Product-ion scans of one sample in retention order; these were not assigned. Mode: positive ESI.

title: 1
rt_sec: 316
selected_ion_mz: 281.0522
ms2:
  - [148.1245, 13.6]
  - [205.0186, 33.3]
  - [209.0163, 18.6]
  - [223.0269, 25.6]
  - [248.9912, 40.3]
  - [249.9934, 17.8]
  - [265.0242, 25.3]
  - [266.9995, 100.0]
  - [279.2002, 14.4]
  - [281.0562, 26.1]

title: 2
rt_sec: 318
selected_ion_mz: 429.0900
ms2:
  - [137.0546, 11.9]
  - [147.0675, 26.7]
  - [149.0439, 19.5]
  - [167.0585, 23.0]
  - [179.1076, 11.5]
  - [225.0394, 13.5]
  - [341.0174, 15.0]
  - [359.0276, 100.0]
  - [371.0643, 15.0]
  - [427.2333, 12.1]

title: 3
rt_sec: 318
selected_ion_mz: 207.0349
ms2:
  - [153.0181, 18.0]
  - [162.9732, 15.1]
  - [165.9861, 13.3]
  - [179.0902, 12.1]
  - [189.1241, 15.1]
  - [191.0022, 100.0]
  - [192.9957, 23.1]
  - [195.0318, 19.5]
  - [196.9741, 20.1]
  - [207.0314, 70.1]

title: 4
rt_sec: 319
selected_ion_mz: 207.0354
ms2:
  - [83.0845, 12.5]
  - [117.0178, 10.4]
  - [160.0951, 12.0]
  - [160.9522, 17.2]
  - [188.9771, 15.4]
  - [191.0022, 77.3]
  - [192.0050, 27.3]
  - [193.0014, 16.4]
  - [196.9781, 15.9]
  - [207.0339, 100.0]

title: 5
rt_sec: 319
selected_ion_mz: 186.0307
ms2:
  - [86.9636, 21.9]
  - [87.0338, 19.5]
  - [93.0383, 19.5]
  - [104.1003, 23.3]
  - [111.1051, 18.6]
  - [124.0875, 28.4]
  - [143.9980, 23.3]
  - [151.0232, 24.6]
  - [169.0208, 20.9]
  - [186.0292, 100.0]

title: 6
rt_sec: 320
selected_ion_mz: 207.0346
ms2:
  - [75.0247, 13.0]
  - [84.9610, 20.2]
  - [133.0148, 38.4]
  - [145.0508, 12.7]
  - [148.0880, 13.0]
  - [180.9820, 18.8]
  - [187.0323, 13.0]
  - [191.0008, 100.0]
  - [192.0003, 16.8]
  - [207.0334, 60.9]

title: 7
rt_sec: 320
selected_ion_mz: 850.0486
ms2:
  - [123.0457, 10.4]
  - [236.9589, 8.0]
  - [245.9416, 13.9]
  - [255.1297, 14.8]
  - [299.2607, 10.1]
  - [299.9267, 13.4]
  - [563.9584, 8.4]
  - [675.9906, 12.2]
  - [808.0043, 100.0]
  - [809.0025, 24.3]

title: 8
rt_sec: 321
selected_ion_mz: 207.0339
ms2:
  - [118.9999, 13.2]
  - [133.0132, 19.8]
  - [137.0109, 26.1]
  - [148.0881, 27.4]
  - [162.0148, 19.5]
  - [165.1241, 15.7]
  - [175.0773, 13.5]
  - [191.0032, 98.1]
  - [191.9989, 25.1]
  - [207.0323, 100.0]

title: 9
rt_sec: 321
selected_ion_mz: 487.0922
ms2:
  - [149.0447, 0.8]
  - [224.0700, 1.3]
  - [225.0429, 0.8]
  - [227.0428, 1.1]
  - [267.9971, 0.8]
  - [283.2608, 1.4]
  - [361.0295, 1.7]
  - [432.0925, 1.4]
  - [485.1126, 4.6]
  - [487.0941, 100.0]

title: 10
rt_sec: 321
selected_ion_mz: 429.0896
ms2:
  - [91.0564, 9.2]
  - [147.0680, 16.6]
  - [149.0463, 19.1]
  - [167.0574, 17.7]
  - [341.0151, 10.5]
  - [359.0305, 100.0]
  - [360.0217, 13.3]
  - [361.0257, 13.6]
  - [427.2296, 9.0]
  - [429.0913, 36.2]

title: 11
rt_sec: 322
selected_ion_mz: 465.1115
ms2:
  - [190.9993, 44.2]
  - [207.0327, 59.1]
  - [223.0661, 75.1]
  - [225.0447, 100.0]
  - [268.9794, 69.6]
  - [285.0109, 88.9]
  - [299.0618, 50.2]
  - [355.0697, 54.4]
  - [359.0300, 88.0]
  - [429.0873, 54.8]

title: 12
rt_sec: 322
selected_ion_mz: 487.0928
ms2:
  - [149.0432, 0.6]
  - [225.0627, 1.3]
  - [227.0358, 0.6]
  - [252.0354, 0.8]
  - [261.0389, 0.8]
  - [287.0139, 0.6]
  - [357.0626, 0.6]
  - [431.0909, 0.7]
  - [485.1126, 1.9]
  - [487.0936, 100.0]

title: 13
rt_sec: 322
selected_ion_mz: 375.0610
ms2:
  - [223.0634, 9.3]
  - [285.0090, 8.6]
  - [324.9901, 9.1]
  - [326.9829, 5.3]
  - [341.0179, 15.5]
  - [355.0724, 23.3]
  - [357.0458, 7.1]
  - [359.0302, 100.0]
  - [360.0312, 25.6]
  - [361.0309, 8.1]

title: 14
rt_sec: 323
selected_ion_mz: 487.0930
ms2:
  - [223.0633, 0.8]
  - [225.0409, 1.0]
  - [225.0615, 1.9]
  - [227.0409, 1.6]
  - [261.0366, 3.3]
  - [343.0098, 1.3]
  - [359.0524, 1.8]
  - [443.0313, 0.9]
  - [485.1124, 2.9]
  - [487.0934, 100.0]

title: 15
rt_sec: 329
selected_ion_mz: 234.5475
ms2:
  - [75.0269, 12.6]
  - [151.0294, 4.7]
  - [188.9730, 5.9]
  - [206.9828, 6.1]
  - [214.0351, 8.3]
  - [223.0395, 100.0]
  - [224.0365, 30.3]
  - [224.9981, 6.5]
  - [225.0338, 6.9]
  - [232.0474, 7.9]

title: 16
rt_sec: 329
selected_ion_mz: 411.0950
ms2:
  - [223.0394, 3.1]
  - [224.0373, 1.2]
  - [224.0655, 0.6]
  - [225.0430, 0.9]
  - [233.0449, 0.6]
  - [411.0950, 100.0]

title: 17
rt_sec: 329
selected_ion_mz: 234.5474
ms2:
  - [114.9536, 4.5]
  - [133.0144, 3.1]
  - [206.9831, 5.1]
  - [214.0361, 5.0]
  - [223.0393, 100.0]
  - [224.0393, 30.2]
  - [224.9924, 4.4]
  - [225.0298, 3.8]
  - [227.0291, 3.5]
  - [232.0442, 6.0]

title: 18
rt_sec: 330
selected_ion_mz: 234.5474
ms2:
  - [75.0247, 6.7]
  - [114.9519, 5.5]
  - [130.9816, 4.2]
  - [149.0442, 6.7]
  - [214.0347, 12.5]
  - [223.0386, 100.0]
  - [224.0370, 17.9]
  - [224.9957, 8.0]
  - [225.0353, 14.6]
  - [232.0432, 8.6]

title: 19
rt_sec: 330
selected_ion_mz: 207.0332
ms2:
  - [118.9985, 12.7]
  - [169.0298, 9.3]
  - [176.9894, 9.3]
  - [178.9620, 16.7]
  - [179.0022, 9.4]
  - [191.0018, 100.0]
  - [192.0082, 14.0]
  - [193.0025, 10.6]
  - [196.9767, 43.0]
  - [207.0328, 91.4]

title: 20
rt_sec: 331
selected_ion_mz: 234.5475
ms2:
  - [75.0258, 4.1]
  - [206.9834, 4.6]
  - [214.0370, 7.1]
  - [215.0314, 4.6]
  - [223.0393, 100.0]
  - [224.0364, 42.4]
  - [225.0447, 6.0]
  - [232.0447, 15.6]
  - [233.0448, 4.8]

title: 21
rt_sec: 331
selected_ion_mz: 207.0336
ms2:
  - [120.0025, 11.8]
  - [137.0112, 9.5]
  - [151.0238, 14.1]
  - [162.9720, 19.5]
  - [176.9857, 14.0]
  - [178.9672, 16.5]
  - [180.9819, 19.1]
  - [191.0033, 100.0]
  - [193.0002, 18.8]
  - [207.0321, 73.9]

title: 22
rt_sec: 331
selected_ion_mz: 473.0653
ms2:
  - [224.9937, 14.2]
  - [297.0328, 26.0]
  - [315.0397, 15.4]
  - [317.0240, 13.9]
  - [427.0565, 60.4]
  - [428.0580, 23.1]
  - [429.0595, 15.0]
  - [445.0744, 100.0]
  - [446.0699, 27.0]
  - [447.0739, 18.1]

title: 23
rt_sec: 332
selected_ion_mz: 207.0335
ms2:
  - [84.9608, 5.3]
  - [118.9972, 7.5]
  - [125.9895, 5.8]
  - [180.9803, 6.8]
  - [191.0015, 61.9]
  - [192.0055, 8.5]
  - [194.0173, 7.6]
  - [194.9985, 7.8]
  - [196.9774, 15.2]
  - [207.0330, 100.0]

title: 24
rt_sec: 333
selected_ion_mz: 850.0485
ms2:
  - [164.9580, 13.7]
  - [189.0403, 11.5]
  - [223.0155, 10.6]
  - [245.9349, 10.8]
  - [299.2544, 15.8]
  - [445.0750, 11.2]
  - [463.0436, 11.2]
  - [675.9897, 16.4]
  - [807.9983, 100.0]
  - [850.0447, 25.9]

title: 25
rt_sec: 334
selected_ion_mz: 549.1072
ms2:
  - [93.0695, 5.0]
  - [95.0128, 4.3]
  - [113.0582, 4.6]
  - [167.0085, 4.4]
  - [188.9753, 5.7]
  - [247.9367, 4.2]
  - [356.0660, 4.2]
  - [375.2988, 5.1]
  - [451.5047, 5.0]
  - [549.1083, 100.0]

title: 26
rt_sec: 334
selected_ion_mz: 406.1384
ms2:
  - [149.0448, 14.1]
  - [167.0544, 16.5]
  - [191.0006, 50.8]
  - [207.0323, 55.1]
  - [223.0656, 100.0]
  - [225.0440, 64.7]
  - [281.0527, 22.9]
  - [297.0849, 15.2]
  - [299.0609, 34.1]
  - [355.0799, 16.6]

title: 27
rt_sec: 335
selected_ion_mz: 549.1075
ms2:
  - [83.0470, 12.3]
  - [115.9572, 13.3]
  - [153.0884, 12.5]
  - [194.9737, 12.3]
  - [328.1182, 13.8]
  - [445.0772, 14.6]
  - [545.9557, 11.5]
  - [546.2866, 12.3]
  - [547.0628, 17.7]
  - [549.1063, 100.0]

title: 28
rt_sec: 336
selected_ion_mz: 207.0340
ms2:
  - [119.0004, 15.0]
  - [133.0121, 15.8]
  - [151.0230, 17.5]
  - [176.9844, 15.0]
  - [179.1066, 10.0]
  - [180.9784, 11.0]
  - [190.9992, 100.0]
  - [192.0012, 26.3]
  - [198.9937, 11.8]
  - [207.0341, 89.7]

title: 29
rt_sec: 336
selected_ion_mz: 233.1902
ms2:
  - [114.9543, 14.4]
  - [130.9834, 16.9]
  - [190.9509, 9.7]
  - [206.9828, 9.1]
  - [214.0337, 26.5]
  - [217.1538, 9.1]
  - [223.0404, 100.0]
  - [224.0312, 38.0]
  - [224.9934, 15.5]
  - [233.1897, 21.9]

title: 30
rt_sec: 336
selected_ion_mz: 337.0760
ms2:
  - [123.0826, 12.1]
  - [181.0882, 9.5]
  - [236.9369, 8.0]
  - [265.0221, 8.1]
  - [281.0602, 11.3]
  - [291.1217, 7.3]
  - [299.0627, 32.3]
  - [300.0118, 9.5]
  - [335.1853, 9.8]
  - [337.0752, 100.0]

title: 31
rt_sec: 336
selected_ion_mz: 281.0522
ms2:
  - [191.0016, 41.8]
  - [192.0007, 22.2]
  - [207.0339, 20.2]
  - [208.0393, 21.4]
  - [223.0248, 21.2]
  - [226.0435, 23.7]
  - [248.9900, 34.8]
  - [265.0208, 36.4]
  - [267.0032, 100.0]
  - [281.0531, 57.2]

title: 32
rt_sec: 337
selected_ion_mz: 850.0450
ms2:
  - [113.0545, 8.3]
  - [167.9374, 7.4]
  - [184.0057, 9.6]
  - [227.9283, 19.3]
  - [228.9102, 11.2]
  - [245.9366, 15.0]
  - [299.2577, 11.3]
  - [807.9981, 100.0]
  - [808.9971, 22.7]
  - [847.3984, 7.8]

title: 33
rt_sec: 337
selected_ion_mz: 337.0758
ms2:
  - [80.0222, 9.3]
  - [121.0629, 14.0]
  - [125.0198, 8.8]
  - [195.0393, 9.3]
  - [281.0483, 9.5]
  - [283.0266, 17.0]
  - [299.0644, 14.0]
  - [300.0638, 9.7]
  - [335.1839, 11.9]
  - [337.0771, 100.0]

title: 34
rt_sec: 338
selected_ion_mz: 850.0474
ms2:
  - [223.9391, 9.2]
  - [227.9250, 14.0]
  - [228.9144, 10.3]
  - [299.2567, 9.2]
  - [299.9339, 8.9]
  - [543.9608, 10.2]
  - [675.9808, 10.1]
  - [808.0000, 100.0]
  - [809.0131, 15.8]
  - [850.0457, 9.2]

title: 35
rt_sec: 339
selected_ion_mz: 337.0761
ms2:
  - [97.0638, 5.2]
  - [123.0401, 5.0]
  - [124.0448, 4.3]
  - [154.0308, 4.3]
  - [193.0848, 6.6]
  - [223.0374, 7.3]
  - [299.0630, 16.6]
  - [312.1794, 4.3]
  - [335.1882, 9.4]
  - [337.0760, 100.0]

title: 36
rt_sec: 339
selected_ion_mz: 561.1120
ms2:
  - [99.0429, 13.1]
  - [111.9506, 17.0]
  - [123.0410, 15.8]
  - [175.0297, 15.5]
  - [197.0769, 20.0]
  - [212.1096, 15.5]
  - [239.0847, 13.4]
  - [311.1544, 13.7]
  - [559.1558, 26.6]
  - [561.1070, 100.0]

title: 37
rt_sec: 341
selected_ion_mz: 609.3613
ms2:
  - [125.0970, 2.8]
  - [129.1021, 2.7]
  - [137.0565, 4.2]
  - [153.0499, 3.2]
  - [180.0553, 2.6]
  - [271.1529, 3.0]
  - [359.0481, 2.3]
  - [412.0985, 3.1]
  - [607.3585, 2.6]
  - [609.3630, 100.0]

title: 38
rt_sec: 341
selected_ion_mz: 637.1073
ms2:
  - [123.0422, 9.5]
  - [253.1061, 9.3]
  - [302.0854, 6.9]
  - [327.1502, 8.4]
  - [373.2365, 7.1]
  - [426.1698, 7.2]
  - [427.0596, 7.4]
  - [469.0901, 7.1]
  - [613.0493, 7.6]
  - [637.1122, 100.0]

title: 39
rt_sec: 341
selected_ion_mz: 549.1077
ms2:
  - [101.0602, 1.5]
  - [223.1029, 1.4]
  - [255.1217, 1.6]
  - [417.0314, 2.3]
  - [472.1615, 1.5]
  - [501.0522, 1.6]
  - [547.0363, 2.3]
  - [547.1072, 1.6]
  - [547.2769, 1.8]
  - [549.1079, 100.0]

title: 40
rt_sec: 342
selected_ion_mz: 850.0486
ms2:
  - [227.9272, 6.7]
  - [245.9369, 16.6]
  - [299.2594, 8.8]
  - [411.9421, 6.7]
  - [549.1097, 7.8]
  - [563.9693, 7.8]
  - [675.9799, 15.2]
  - [808.0027, 100.0]
  - [809.0015, 17.8]
  - [850.0459, 9.7]

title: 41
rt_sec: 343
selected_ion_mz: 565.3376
ms2:
  - [101.0611, 8.3]
  - [114.0682, 5.1]
  - [189.0436, 5.1]
  - [195.0397, 4.8]
  - [197.0754, 5.7]
  - [242.1222, 5.3]
  - [271.1167, 5.8]
  - [388.2107, 4.6]
  - [493.2000, 4.9]
  - [565.3347, 100.0]

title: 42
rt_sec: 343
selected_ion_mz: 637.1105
ms2:
  - [111.0813, 1.9]
  - [115.0721, 2.3]
  - [165.0670, 1.6]
  - [188.9733, 1.9]
  - [195.1008, 2.5]
  - [295.1520, 1.6]
  - [297.0185, 1.9]
  - [325.1186, 2.0]
  - [412.0884, 1.6]
  - [637.1107, 100.0]

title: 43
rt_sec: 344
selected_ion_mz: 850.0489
ms2:
  - [175.9883, 8.1]
  - [181.0852, 12.9]
  - [212.9147, 16.5]
  - [245.9349, 11.0]
  - [248.9157, 7.6]
  - [463.0343, 10.4]
  - [675.9786, 12.0]
  - [807.9975, 100.0]
  - [809.0046, 18.2]
  - [850.0546, 14.9]

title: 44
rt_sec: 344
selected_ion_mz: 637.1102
ms2:
  - [125.0984, 3.3]
  - [137.0585, 3.3]
  - [139.0067, 3.5]
  - [145.0543, 3.1]
  - [197.0792, 3.7]
  - [252.0765, 3.4]
  - [634.3380, 3.4]
  - [635.3483, 4.2]
  - [635.4156, 4.5]
  - [637.1121, 100.0]

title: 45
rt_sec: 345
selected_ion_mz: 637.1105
ms2:
  - [123.0434, 5.4]
  - [165.0530, 4.9]
  - [175.0282, 4.9]
  - [177.1173, 3.7]
  - [278.9882, 3.5]
  - [395.1618, 4.8]
  - [397.0201, 3.9]
  - [553.0637, 3.9]
  - [635.2748, 3.6]
  - [637.1108, 100.0]

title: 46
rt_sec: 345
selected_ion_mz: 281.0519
ms2:
  - [191.0020, 29.1]
  - [203.0014, 24.3]
  - [205.0206, 40.1]
  - [207.0339, 28.8]
  - [225.0463, 31.2]
  - [248.9891, 73.6]
  - [265.0193, 42.8]
  - [266.9991, 80.1]
  - [279.1605, 27.1]
  - [281.0519, 100.0]

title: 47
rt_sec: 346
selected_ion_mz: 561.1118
ms2:
  - [175.0304, 1.1]
  - [223.0657, 3.0]
  - [224.0654, 2.0]
  - [225.0432, 2.2]
  - [227.0491, 0.9]
  - [265.1470, 1.2]
  - [301.0560, 1.6]
  - [558.3260, 1.0]
  - [559.1326, 1.9]
  - [561.1114, 100.0]

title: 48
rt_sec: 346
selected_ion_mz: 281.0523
ms2:
  - [167.0703, 24.9]
  - [191.0026, 26.3]
  - [207.0295, 29.1]
  - [208.0325, 19.4]
  - [225.0481, 15.2]
  - [248.9914, 61.2]
  - [265.0200, 62.9]
  - [267.0017, 100.0]
  - [279.1956, 15.0]
  - [281.0556, 46.0]

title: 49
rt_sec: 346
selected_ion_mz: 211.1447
ms2:
  - [75.0269, 16.8]
  - [86.0953, 10.2]
  - [98.9759, 11.9]
  - [127.0488, 10.9]
  - [128.1073, 11.6]
  - [135.0826, 10.6]
  - [151.1104, 10.6]
  - [167.1440, 12.5]
  - [208.9581, 11.6]
  - [211.1429, 100.0]

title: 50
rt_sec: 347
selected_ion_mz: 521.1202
ms2:
  - [191.0027, 36.3]
  - [207.0332, 39.1]
  - [209.0172, 15.4]
  - [223.0648, 97.6]
  - [224.0667, 18.7]
  - [225.0443, 100.0]
  - [227.0381, 17.1]
  - [281.0496, 18.9]
  - [299.0637, 60.3]
  - [300.0653, 15.4]

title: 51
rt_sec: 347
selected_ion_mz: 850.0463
ms2:
  - [161.0142, 8.6]
  - [197.0819, 9.2]
  - [209.0809, 8.2]
  - [227.9246, 8.2]
  - [299.2541, 15.2]
  - [655.9778, 9.8]
  - [675.9860, 10.5]
  - [807.9995, 100.0]
  - [808.9963, 17.0]
  - [850.0490, 18.0]

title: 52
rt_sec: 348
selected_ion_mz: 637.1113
ms2:
  - [113.0560, 8.3]
  - [139.0087, 7.0]
  - [181.0861, 6.2]
  - [218.9493, 6.2]
  - [363.1394, 6.3]
  - [467.4837, 6.2]
  - [493.2715, 6.2]
  - [567.0673, 6.6]
  - [572.9008, 6.3]
  - [637.1091, 100.0]

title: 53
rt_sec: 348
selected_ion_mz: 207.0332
ms2:
  - [100.9750, 19.1]
  - [118.9979, 19.1]
  - [133.0100, 17.1]
  - [143.9942, 19.5]
  - [169.0352, 19.9]
  - [180.9803, 32.9]
  - [181.9489, 21.9]
  - [191.0012, 48.0]
  - [193.9827, 26.0]
  - [207.0328, 100.0]

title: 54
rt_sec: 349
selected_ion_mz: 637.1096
ms2:
  - [113.0598, 2.7]
  - [139.0075, 3.3]
  - [197.0775, 2.7]
  - [206.9917, 2.8]
  - [267.1240, 3.1]
  - [321.2207, 3.8]
  - [357.1640, 2.8]
  - [411.1065, 3.6]
  - [635.2828, 2.5]
  - [637.1094, 100.0]

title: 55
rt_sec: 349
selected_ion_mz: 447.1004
ms2:
  - [91.0579, 28.5]
  - [92.0582, 12.3]
  - [223.0377, 10.5]
  - [326.9645, 43.7]
  - [328.9614, 8.8]
  - [344.9780, 100.0]
  - [345.9805, 42.0]
  - [346.9719, 11.2]
  - [359.0340, 8.6]
  - [415.0408, 15.4]

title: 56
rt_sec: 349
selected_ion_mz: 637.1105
ms2:
  - [123.0803, 2.9]
  - [143.0684, 2.7]
  - [233.1162, 3.0]
  - [241.0592, 2.7]
  - [255.1086, 2.9]
  - [262.1967, 3.1]
  - [326.1908, 3.0]
  - [341.1595, 2.8]
  - [361.2705, 4.2]
  - [637.1137, 100.0]

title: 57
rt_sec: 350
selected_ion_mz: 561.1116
ms2:
  - [97.0652, 4.0]
  - [173.0263, 2.4]
  - [204.0708, 3.1]
  - [223.0939, 3.8]
  - [225.0450, 2.3]
  - [276.0754, 2.4]
  - [297.1647, 2.3]
  - [300.0560, 3.6]
  - [559.1318, 3.7]
  - [561.1112, 100.0]

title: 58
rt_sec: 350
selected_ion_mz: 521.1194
ms2:
  - [191.0014, 29.2]
  - [207.0339, 60.1]
  - [209.0147, 18.4]
  - [223.0648, 98.8]
  - [225.0453, 100.0]
  - [226.0450, 15.9]
  - [227.0456, 13.0]
  - [281.0547, 12.4]
  - [299.0633, 69.3]
  - [300.0643, 18.9]

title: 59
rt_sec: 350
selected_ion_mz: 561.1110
ms2:
  - [123.0426, 2.2]
  - [161.1355, 1.6]
  - [197.0807, 1.2]
  - [207.0415, 1.2]
  - [209.0296, 1.3]
  - [225.0630, 2.5]
  - [227.0500, 1.6]
  - [559.1326, 2.7]
  - [559.3070, 1.2]
  - [561.1097, 100.0]

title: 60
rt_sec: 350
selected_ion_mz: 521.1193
ms2:
  - [191.0002, 33.4]
  - [207.0340, 38.7]
  - [209.0130, 37.8]
  - [223.0649, 83.9]
  - [224.0683, 19.8]
  - [225.0438, 100.0]
  - [226.0419, 24.9]
  - [281.0550, 30.6]
  - [299.0616, 60.4]
  - [300.0648, 16.9]

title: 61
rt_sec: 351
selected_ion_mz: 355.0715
ms2:
  - [91.0582, 20.8]
  - [209.0767, 9.4]
  - [267.0016, 18.4]
  - [268.9787, 11.7]
  - [285.0131, 71.1]
  - [286.0101, 7.5]
  - [287.0141, 16.1]
  - [353.1617, 8.9]
  - [353.1970, 8.6]
  - [355.0701, 100.0]

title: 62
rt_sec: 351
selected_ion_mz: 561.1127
ms2:
  - [95.0858, 2.3]
  - [148.0818, 2.4]
  - [181.0874, 2.5]
  - [266.0940, 2.7]
  - [301.0605, 3.9]
  - [357.0649, 2.6]
  - [416.0797, 2.7]
  - [558.3318, 2.4]
  - [559.1031, 2.6]
  - [561.1110, 100.0]

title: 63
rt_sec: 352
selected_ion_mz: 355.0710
ms2:
  - [97.0996, 12.2]
  - [123.0413, 13.3]
  - [163.0763, 15.3]
  - [222.9383, 12.2]
  - [250.9654, 11.2]
  - [268.9758, 31.9]
  - [285.0122, 62.3]
  - [286.0113, 20.7]
  - [287.0109, 16.1]
  - [355.0698, 100.0]

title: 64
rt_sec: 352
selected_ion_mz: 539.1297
ms2:
  - [191.0011, 19.2]
  - [207.0332, 39.2]
  - [223.0648, 54.4]
  - [225.0447, 84.7]
  - [226.0423, 16.8]
  - [266.9995, 27.9]
  - [281.0519, 48.8]
  - [299.0633, 100.0]
  - [300.0621, 29.9]
  - [355.0693, 66.8]

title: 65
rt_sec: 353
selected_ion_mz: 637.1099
ms2:
  - [75.0427, 1.9]
  - [96.0428, 2.4]
  - [97.0640, 4.3]
  - [111.0878, 2.0]
  - [123.0444, 3.5]
  - [248.9345, 2.1]
  - [300.1255, 2.7]
  - [565.0840, 3.5]
  - [634.2180, 2.8]
  - [637.1094, 100.0]

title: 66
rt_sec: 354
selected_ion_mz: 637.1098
ms2:
  - [123.0431, 1.4]
  - [148.0902, 1.1]
  - [279.1153, 1.6]
  - [279.2042, 1.1]
  - [360.0527, 1.1]
  - [361.0283, 1.6]
  - [404.8521, 1.2]
  - [411.1064, 1.1]
  - [429.2183, 1.1]
  - [637.1084, 100.0]

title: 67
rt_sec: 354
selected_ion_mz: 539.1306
ms2:
  - [207.0337, 54.0]
  - [223.0720, 46.0]
  - [225.0462, 63.9]
  - [226.0457, 52.1]
  - [265.0196, 31.0]
  - [266.9997, 55.4]
  - [281.0491, 53.0]
  - [299.0656, 97.2]
  - [300.0652, 41.3]
  - [355.0724, 100.0]

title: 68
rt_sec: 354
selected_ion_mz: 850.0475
ms2:
  - [123.0417, 9.3]
  - [139.0069, 6.3]
  - [236.9590, 10.5]
  - [245.9377, 10.7]
  - [247.9301, 8.1]
  - [299.2466, 6.6]
  - [459.2377, 6.4]
  - [808.0016, 100.0]
  - [808.9976, 13.4]
  - [850.0438, 12.7]

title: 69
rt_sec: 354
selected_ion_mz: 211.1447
ms2:
  - [84.9597, 15.1]
  - [107.0029, 9.4]
  - [123.0436, 19.1]
  - [127.0880, 14.1]
  - [146.1044, 10.3]
  - [155.1567, 9.1]
  - [163.1246, 15.1]
  - [165.1320, 18.8]
  - [198.9514, 19.4]
  - [211.1463, 100.0]

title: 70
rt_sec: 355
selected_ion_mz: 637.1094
ms2:
  - [80.0550, 3.1]
  - [115.0719, 2.5]
  - [194.0992, 2.9]
  - [207.0959, 2.8]
  - [221.1362, 2.6]
  - [223.0630, 4.1]
  - [226.1569, 3.1]
  - [253.1076, 2.9]
  - [536.9687, 3.5]
  - [637.1088, 100.0]

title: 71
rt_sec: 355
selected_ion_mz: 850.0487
ms2:
  - [185.9496, 6.0]
  - [245.9348, 8.4]
  - [248.9208, 8.2]
  - [299.2599, 6.1]
  - [299.9341, 10.3]
  - [469.9587, 7.5]
  - [563.9608, 8.5]
  - [676.0050, 11.9]
  - [807.9984, 100.0]
  - [809.0085, 17.4]

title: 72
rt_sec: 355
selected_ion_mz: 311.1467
ms2:
  - [125.0972, 14.6]
  - [181.0827, 23.9]
  - [191.0021, 56.7]
  - [198.0936, 14.8]
  - [207.0358, 55.5]
  - [209.0087, 26.7]
  - [225.0459, 100.0]
  - [279.0613, 16.4]
  - [283.0329, 19.4]
  - [299.0654, 17.0]

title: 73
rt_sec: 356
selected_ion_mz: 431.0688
ms2:
  - [91.0587, 27.9]
  - [296.9223, 25.0]
  - [311.2986, 32.1]
  - [326.9675, 61.6]
  - [327.9731, 27.4]
  - [344.9779, 100.0]
  - [345.9774, 14.1]
  - [356.0677, 12.8]
  - [415.0379, 66.5]
  - [416.0424, 12.9]

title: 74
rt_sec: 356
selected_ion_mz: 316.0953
ms2:
  - [117.0713, 25.2]
  - [191.0011, 31.7]
  - [207.0342, 49.9]
  - [208.0340, 16.3]
  - [209.0147, 15.7]
  - [223.0653, 97.4]
  - [224.0663, 18.5]
  - [225.0441, 100.0]
  - [226.0428, 16.9]
  - [299.0632, 36.0]

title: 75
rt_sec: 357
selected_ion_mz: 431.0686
ms2:
  - [85.1059, 5.4]
  - [209.0797, 6.2]
  - [311.2945, 100.0]
  - [312.2976, 23.2]
  - [326.9626, 7.2]
  - [344.9821, 11.3]
  - [345.9785, 5.3]
  - [355.0694, 5.1]
  - [356.0700, 9.2]
  - [415.0406, 6.9]

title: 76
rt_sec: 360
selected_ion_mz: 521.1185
ms2:
  - [207.0344, 34.2]
  - [223.0655, 100.0]
  - [225.0440, 57.8]
  - [226.0457, 13.9]
  - [281.0497, 16.6]
  - [299.0641, 43.3]
  - [300.0627, 11.5]
  - [344.9815, 18.0]
  - [415.0402, 36.5]
  - [416.0382, 16.0]

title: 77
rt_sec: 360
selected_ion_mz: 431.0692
ms2:
  - [91.0565, 15.8]
  - [123.0432, 14.8]
  - [311.2941, 100.0]
  - [326.9644, 27.7]
  - [344.9803, 94.3]
  - [355.0652, 15.8]
  - [356.0674, 13.1]
  - [415.0390, 58.9]
  - [416.0427, 16.3]
  - [417.0430, 14.6]

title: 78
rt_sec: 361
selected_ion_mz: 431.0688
ms2:
  - [296.9202, 17.6]
  - [311.2976, 38.5]
  - [326.9686, 31.4]
  - [344.9771, 100.0]
  - [345.9815, 27.7]
  - [346.9740, 19.9]
  - [355.0718, 10.8]
  - [415.0391, 28.6]
  - [416.0393, 19.1]
  - [417.0320, 12.9]

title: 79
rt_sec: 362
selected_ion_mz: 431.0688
ms2:
  - [91.0578, 35.4]
  - [311.2932, 16.1]
  - [314.9312, 8.6]
  - [326.9689, 23.0]
  - [344.9769, 100.0]
  - [345.9787, 24.4]
  - [346.9728, 20.0]
  - [415.0394, 72.3]
  - [416.0442, 13.5]
  - [417.0326, 14.8]

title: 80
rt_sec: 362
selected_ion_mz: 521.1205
ms2:
  - [207.0331, 28.8]
  - [209.0134, 15.2]
  - [223.0649, 53.6]
  - [225.0442, 100.0]
  - [281.0489, 11.7]
  - [299.0606, 25.9]
  - [300.0667, 21.0]
  - [344.9759, 26.7]
  - [415.0381, 24.0]
  - [416.0306, 15.5]

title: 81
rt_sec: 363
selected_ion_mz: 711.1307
ms2:
  - [108.0542, 19.4]
  - [115.0396, 18.7]
  - [207.1061, 16.3]
  - [221.1159, 20.2]
  - [337.1898, 17.1]
  - [367.1715, 29.4]
  - [435.2161, 17.9]
  - [449.0375, 17.9]
  - [707.4699, 29.4]
  - [711.1307, 100.0]

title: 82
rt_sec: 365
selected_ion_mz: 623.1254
ms2:
  - [123.0427, 4.7]
  - [149.0428, 3.2]
  - [229.9204, 3.1]
  - [291.1475, 3.2]
  - [415.9637, 3.2]
  - [539.9974, 3.3]
  - [540.0565, 3.1]
  - [562.1126, 3.3]
  - [619.4386, 3.6]
  - [623.1270, 100.0]

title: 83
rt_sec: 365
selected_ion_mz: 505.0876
ms2:
  - [147.0665, 48.8]
  - [326.9668, 25.6]
  - [384.9527, 36.2]
  - [400.9877, 40.3]
  - [401.9848, 35.3]
  - [402.9640, 44.1]
  - [418.9973, 100.0]
  - [419.9972, 55.9]
  - [420.9921, 31.7]
  - [489.0598, 51.8]

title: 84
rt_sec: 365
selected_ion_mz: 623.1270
ms2:
  - [212.9187, 3.9]
  - [227.9272, 2.7]
  - [228.9721, 2.7]
  - [245.9396, 3.1]
  - [246.9254, 2.9]
  - [293.1317, 2.9]
  - [391.9936, 3.0]
  - [413.9842, 3.8]
  - [420.9945, 3.0]
  - [623.1229, 100.0]

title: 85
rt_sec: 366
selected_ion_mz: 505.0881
ms2:
  - [149.0466, 28.8]
  - [326.9667, 29.5]
  - [384.9554, 43.7]
  - [400.9865, 60.2]
  - [401.9810, 25.7]
  - [402.9620, 33.3]
  - [419.0015, 100.0]
  - [419.9908, 31.2]
  - [420.9992, 21.6]
  - [489.0548, 19.7]

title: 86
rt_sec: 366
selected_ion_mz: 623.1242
ms2:
  - [123.0423, 43.1]
  - [227.9264, 24.7]
  - [245.9332, 18.1]
  - [285.9612, 24.4]
  - [287.9439, 20.9]
  - [321.1283, 17.5]
  - [477.9935, 20.3]
  - [540.0186, 17.5]
  - [558.0139, 23.7]
  - [623.1268, 100.0]

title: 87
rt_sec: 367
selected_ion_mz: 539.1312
ms2:
  - [207.0325, 37.4]
  - [223.0642, 49.9]
  - [225.0435, 79.0]
  - [250.9691, 36.6]
  - [267.0016, 77.7]
  - [268.9805, 47.7]
  - [281.0499, 33.4]
  - [285.0100, 100.0]
  - [299.0616, 52.0]
  - [355.0718, 65.7]

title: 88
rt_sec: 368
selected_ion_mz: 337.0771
ms2:
  - [97.0617, 10.1]
  - [123.0462, 12.8]
  - [123.0799, 9.3]
  - [125.0317, 10.6]
  - [265.1136, 10.6]
  - [265.1830, 10.3]
  - [299.0644, 20.7]
  - [335.1786, 19.4]
  - [335.2179, 18.4]
  - [337.0811, 100.0]

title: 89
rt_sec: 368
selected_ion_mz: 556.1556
ms2:
  - [207.0343, 50.0]
  - [223.0618, 39.8]
  - [225.0444, 100.0]
  - [250.9690, 40.2]
  - [267.0002, 71.7]
  - [285.0095, 88.8]
  - [286.0118, 38.5]
  - [299.0641, 97.4]
  - [355.0731, 52.2]
  - [429.0883, 48.2]

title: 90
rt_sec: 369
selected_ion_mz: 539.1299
ms2:
  - [207.0330, 44.0]
  - [223.0636, 88.1]
  - [225.0427, 100.0]
  - [267.0000, 62.7]
  - [281.0510, 43.7]
  - [285.0107, 97.8]
  - [287.0080, 36.0]
  - [299.0628, 90.8]
  - [355.0746, 40.3]
  - [415.0356, 43.5]

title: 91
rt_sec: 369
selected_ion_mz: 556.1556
ms2:
  - [191.0013, 90.1]
  - [223.0663, 70.4]
  - [225.0371, 47.1]
  - [266.9976, 71.7]
  - [268.9770, 57.9]
  - [281.0514, 39.5]
  - [285.0131, 100.0]
  - [286.0101, 38.6]
  - [355.0711, 69.5]
  - [429.0898, 53.8]

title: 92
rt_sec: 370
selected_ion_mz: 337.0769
ms2:
  - [217.1243, 13.7]
  - [223.0845, 11.3]
  - [253.1666, 11.3]
  - [281.0526, 12.2]
  - [282.0570, 11.1]
  - [299.0584, 18.2]
  - [335.1824, 24.8]
  - [335.2179, 17.5]
  - [335.2617, 10.9]
  - [337.0726, 100.0]

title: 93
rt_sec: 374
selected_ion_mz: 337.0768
ms2:
  - [81.0698, 19.0]
  - [109.1032, 18.1]
  - [193.9944, 18.5]
  - [209.0802, 23.7]
  - [227.1555, 22.4]
  - [277.1411, 23.3]
  - [298.1630, 17.2]
  - [299.0622, 23.3]
  - [335.1885, 23.3]
  - [337.0808, 100.0]

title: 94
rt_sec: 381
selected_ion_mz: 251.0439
ms2:
  - [97.0646, 21.5]
  - [116.9313, 18.9]
  - [135.0897, 16.7]
  - [149.0417, 20.2]
  - [149.0577, 18.5]
  - [149.0928, 18.5]
  - [161.0377, 19.3]
  - [187.1069, 18.5]
  - [225.0549, 17.6]
  - [251.0449, 100.0]

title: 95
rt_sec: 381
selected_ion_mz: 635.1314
ms2:
  - [89.0590, 5.2]
  - [181.1236, 5.2]
  - [229.1043, 6.1]
  - [295.1498, 9.4]
  - [329.1601, 6.1]
  - [335.2280, 5.5]
  - [363.2106, 5.9]
  - [459.3571, 6.4]
  - [633.4134, 9.2]
  - [635.1310, 100.0]

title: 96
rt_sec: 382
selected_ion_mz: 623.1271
ms2:
  - [123.0439, 11.1]
  - [204.9738, 10.1]
  - [229.0329, 9.9]
  - [243.9448, 13.8]
  - [247.9343, 12.0]
  - [250.9133, 14.6]
  - [274.9298, 11.3]
  - [289.9431, 10.1]
  - [331.9534, 16.7]
  - [623.1310, 100.0]

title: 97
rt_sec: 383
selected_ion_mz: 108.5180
ms2:
  - [82.9985, 36.8]
  - [87.0042, 100.0]
  - [96.0086, 49.3]
  - [97.0004, 36.0]
  - [98.0143, 23.5]

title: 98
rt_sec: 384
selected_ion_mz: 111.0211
ms2:
  - [78.9999, 36.5]
  - [87.0043, 60.4]
  - [88.0042, 100.0]
  - [96.0105, 54.3]
  - [97.0099, 97.9]
  - [98.0062, 27.6]
  - [100.0149, 15.5]
  - [106.0157, 74.3]
  - [107.0129, 22.4]
  - [109.0196, 34.7]

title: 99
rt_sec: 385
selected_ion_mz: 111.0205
ms2:
  - [78.9995, 29.9]
  - [79.9972, 21.4]
  - [83.9955, 18.1]
  - [87.0045, 35.5]
  - [88.0053, 98.1]
  - [96.0095, 10.9]
  - [97.0107, 100.0]
  - [98.0032, 13.0]
  - [106.0173, 30.2]
  - [109.0190, 25.7]

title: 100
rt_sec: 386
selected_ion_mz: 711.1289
ms2:
  - [123.0409, 11.7]
  - [157.0492, 4.4]
  - [181.0877, 7.0]
  - [193.0853, 4.6]
  - [224.0704, 4.9]
  - [255.1208, 5.1]
  - [311.1432, 4.6]
  - [381.1856, 4.6]
  - [709.3252, 6.9]
  - [711.1290, 100.0]

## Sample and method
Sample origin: Paraeggerthella hongkongensis
MS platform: maXis
Preparation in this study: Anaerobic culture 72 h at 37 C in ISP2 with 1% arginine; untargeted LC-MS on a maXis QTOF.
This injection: time: 72 h; method: maXis; strain: RC22A; medium: ISP2 with 1% arginine; setting: anaerobic, 37 C
Dataset: UCSF E lenta cultures of 30 isolates
